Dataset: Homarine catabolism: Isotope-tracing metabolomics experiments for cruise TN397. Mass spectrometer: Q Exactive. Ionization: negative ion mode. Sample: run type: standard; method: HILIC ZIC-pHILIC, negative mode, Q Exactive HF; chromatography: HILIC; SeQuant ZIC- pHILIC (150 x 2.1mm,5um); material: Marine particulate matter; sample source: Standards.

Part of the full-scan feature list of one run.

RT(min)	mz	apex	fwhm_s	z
23.64	125.035	7.9e5	6	-
23.71	98.024	1.3e6	12	-
23.72	80.964	9.4e5	16	-
23.72	113.035	5.9e5	38	-
23.74	82.029	1.1e6	111	-
23.78	76.987	4.0e6	5	-
23.78	91.029	2.1e6	260	-
23.78	65.013	2.0e6	34	-
23.78	73.016	1.6e6	9	-
23.78	92.024	1.5e6	11	-
23.78	107.024	1.3e6	53	-
23.78	134.035	8.9e5	84	-
23.78	132.056	8.3e5	73	-
23.78	125.035	8.0e5	8	1
23.78	110.035	6.6e5	22	-
23.78	113.035	6.1e5	8	-
23.80	132.983	8.9e5	11	-
23.80	124.051	6.4e5	213	-
23.84	101.023	8.7e5	64	-
23.86	80.964	1.0e6	10	-
23.92	76.987	3.5e6	6	-
23.92	122.035	1.8e6	125	-
23.92	136.051	1.6e6	124	1
23.92	148.051	1.1e6	142	-
23.92	134.035	9.0e5	16	-
23.92	111.019	8.5e5	39	-
23.92	93.008	7.9e5	22	-
23.92	110.035	7.0e5	61	1
23.92	119.024	6.0e5	30	-
23.92	105.045	5.4e5	15	-
23.95	101.023	9.7e5	11	-
24.01	94.980	9.4e5	11	-
24.03	90.970	3.5e6	298	-
24.06	98.024	1.6e6	24	-
24.06	92.024	1.4e6	18	-
24.06	82.029	1.1e6	18	-
24.06	80.964	9.7e5	8	-
24.06	108.019	8.5e5	75	-
24.06	97.040	8.3e5	8	-
24.06	113.035	6.7e5	15	1
24.09	101.023	9.8e5	4	-
24.14	132.983	9.1e5	37	-
24.20	61.017	5.4e5	11	-
24.21	80.964	1.1e6	9	-
24.21	66.009	8.3e5	49	-
24.29	76.990	6.1e5	48	-
24.32	82.029	1.1e6	14	-
24.34	74.024	1.1e6	76	-
24.46	105.045	5.6e5	24	-
24.48	83.024	6.0e6	125	-
24.48	109.040	4.3e6	150	1
24.48	95.024	1.4e6	119	-
24.48	125.035	1.1e6	68	-
24.48	97.040	9.4e5	24	-
24.48	111.019	8.6e5	32	-
24.48	96.008	8.3e5	82	-
24.48	65.997	7.8e5	119	-
24.48	121.040	7.4e5	86	-
24.48	137.035	6.4e5	100	-
24.55	107.024	1.0e6	6	-
24.55	94.980	7.5e5	24	-
24.57	132.983	7.7e5	17	-
24.57	81.045	5.9e5	49	-
24.60	74.024	1.1e6	22	-
24.61	82.029	1.1e6	19	-
24.65	101.023	1.0e6	26	-
24.66	80.964	1.1e6	19	-
24.68	65.013	1.6e6	51	-
24.68	92.024	1.4e6	49	-
24.71	101.023	1.1e6	4	-
24.72	80.964	1.0e6	6	-
24.72	97.040	8.1e5	14	-
24.74	94.980	6.8e5	6	-
24.76	107.024	1.1e6	14	-
24.77	98.024	1.9e6	50	1
24.77	113.035	8.3e5	50	-
24.79	75.008	9.1e5	90	-
24.80	99.019	1.1e6	87	-
24.80	111.019	8.9e5	8	1
24.80	97.040	8.7e5	11	-
24.80	61.987	7.4e5	7	-
24.80	119.024	5.7e5	41	-
24.88	107.024	1.2e6	4	-
24.88	94.980	7.2e5	11	-
24.90	68.013	4.0e6	97	-
24.90	86.024	1.5e6	105	-
24.90	82.029	1.2e6	16	-
24.90	134.035	8.8e5	50	-
24.90	107.035	8.6e5	8	-
24.90	108.019	8.5e5	43	1
24.90	132.983	7.3e5	7	-
24.90	69.008	7.2e5	117	-
24.90	93.008	6.4e5	43	-
24.90	137.035	6.2e5	11	-
24.90	61.001	5.6e5	124	-
24.90	105.045	5.4e5	17	-
24.91	75.008	8.4e5	9	-
24.91	124.051	5.4e5	9	1
